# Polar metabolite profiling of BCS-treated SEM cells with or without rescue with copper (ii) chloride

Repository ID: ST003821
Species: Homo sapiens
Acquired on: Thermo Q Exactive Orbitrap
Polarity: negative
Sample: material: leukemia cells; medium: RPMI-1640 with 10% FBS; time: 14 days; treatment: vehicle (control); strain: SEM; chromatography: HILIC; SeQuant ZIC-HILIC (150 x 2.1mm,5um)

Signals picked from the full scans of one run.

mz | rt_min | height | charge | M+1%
170.995 | 5.39 | 2.4e7 | - | -
87.997 | 5.39 | 7.6e6 | - | -
278.983 | 5.39 | 4.9e6 | - | -
88.107 | 5.39 | 3.3e6 | - | -
257.981 | 5.41 | 3.3e9 | 1 | 14
229.987 | 5.42 | 2.6e8 | 1 | 12
122.991 | 5.42 | 5.8e7 | - | -
277.975 | 5.42 | 8.1e6 | - | -
228.979 | 5.42 | 6.7e6 | - | -
394.751 | 5.42 | 5.7e6 | - | -
226.009 | 5.42 | 3.9e6 | - | -
229.016 | 5.42 | 3.1e6 | - | -
243.990 | 5.42 | 2.1e6 | - | -
94.996 | 5.42 | 2.1e6 | - | -
138.986 | 5.44 | 4.8e8 | - | -
189.992 | 5.44 | 6.3e6 | - | -
87.885 | 5.47 | 2.7e7 | - | -
198.990 | 5.47 | 2.5e7 | - | -
204.979 | 5.47 | 9.6e6 | - | -
215.995 | 5.47 | 8.6e6 | - | -
395.173 | 5.47 | 7.8e6 | - | -
321.985 | 5.47 | 6.9e6 | - | -
164.018 | 5.47 | 2.0e6 | - | -
153.993 | 5.49 | 1.2e7 | - | -
216.979 | 5.49 | 1.2e7 | - | -
257.875 | 5.49 | 7.4e6 | - | -
246.985 | 5.49 | 2.7e6 | - | -
201.002 | 5.52 | 6.7e6 | - | -
177.979 | 5.52 | 5.1e6 | - | -
301.011 | 5.52 | 4.8e6 | - | -
139.023 | 5.52 | 4.0e6 | - | -
352.981 | 5.52 | 3.1e6 | - | -
394.923 | 5.53 | 1.6e7 | - | -
261.179 | 5.53 | 3.7e6 | - | -
304.978 | 5.54 | 1.1e7 | - | -
107.991 | 5.54 | 6.8e6 | - | -
88.107 | 5.54 | 3.8e6 | - | -
212.018 | 5.54 | 2.1e6 | - | -
394.945 | 5.56 | 4.8e7 | - | -
395.914 | 5.56 | 3.4e6 | - | -
306.949 | 5.56 | 2.9e6 | - | -
273.976 | 5.56 | 6.7e7 | - | -
139.989 | 5.56 | 3.4e7 | 1 | 5
87.884 | 5.56 | 7.6e6 | - | -
123.986 | 5.56 | 3.8e6 | - | -
257.945 | 5.58 | 4.6e6 | - | -
184.023 | 5.59 | 3.1e6 | - | -
395.049 | 5.61 | 3.9e6 | - | -
258.026 | 5.61 | 2.4e6 | - | -
231.990 | 5.61 | 3.4e7 | - | -
217.987 | 5.61 | 1.5e7 | - | -
261.995 | 5.61 | 5.0e6 | - | -
202.987 | 5.61 | 3.9e6 | - | -
235.977 | 5.61 | 3.6e6 | - | -
306.842 | 5.61 | 2.3e6 | - | -
164.989 | 5.64 | 4.5e6 | - | -
205.974 | 5.64 | 2.9e6 | - | -
176.984 | 5.64 | 2.1e6 | - | -
138.020 | 5.66 | 4.8e7 | - | -
794.940 | 5.66 | 1.4e7 | - | -
394.931 | 5.66 | 1.0e7 | - | -
154.996 | 5.66 | 2.6e6 | - | -
398.807 | 5.68 | 2.1e6 | - | -
790.943 | 5.69 | 6.2e8 | 1 | 35
307.989 | 5.69 | 7.2e7 | 1 | 11
308.981 | 5.69 | 5.1e7 | 1 | 14
87.885 | 5.69 | 3.2e7 | - | -
87.997 | 5.69 | 1.0e7 | - | -
135.986 | 5.69 | 8.7e6 | - | -
201.021 | 5.69 | 4.6e6 | - | -
262.984 | 5.69 | 3.8e6 | - | -
88.107 | 5.69 | 3.8e6 | - | -
391.182 | 5.69 | 2.6e6 | - | -
246.985 | 5.69 | 2.5e6 | - | -
260.007 | 5.69 | 2.3e6 | - | -
307.128 | 5.69 | 2.1e6 | - | -
395.172 | 5.70 | 9.4e6 | 1 | 19
394.965 | 5.71 | 3.5e9 | 1 | 17
110.991 | 5.71 | 7.3e7 | - | -
398.967 | 5.71 | 6.7e6 | - | -
234.985 | 5.71 | 4.4e6 | - | -
258.010 | 5.73 | 1.2e7 | - | -
262.988 | 5.73 | 3.0e6 | - | -
169.992 | 5.73 | 3.1e8 | - | -
139.989 | 5.73 | 3.1e7 | - | -
140.982 | 5.73 | 2.4e7 | - | -
171.988 | 5.73 | 1.7e7 | - | -
229.959 | 5.73 | 1.0e7 | - | -
185.969 | 5.73 | 6.9e6 | - | -
170.991 | 5.73 | 2.4e6 | - | -
395.035 | 5.75 | 6.2e6 | - | -
232.993 | 5.75 | 4.7e6 | - | -
258.100 | 5.75 | 2.4e6 | - | -
153.993 | 5.76 | 1.1e7 | - | -
257.869 | 5.76 | 9.5e6 | - | -
94.996 | 5.76 | 3.9e6 | - | -
112.987 | 5.76 | 3.6e6 | - | -
152.984 | 5.76 | 2.6e6 | - | -
171.996 | 5.76 | 2.4e6 | - | -
397.964 | 5.78 | 4.3e7 | - | -
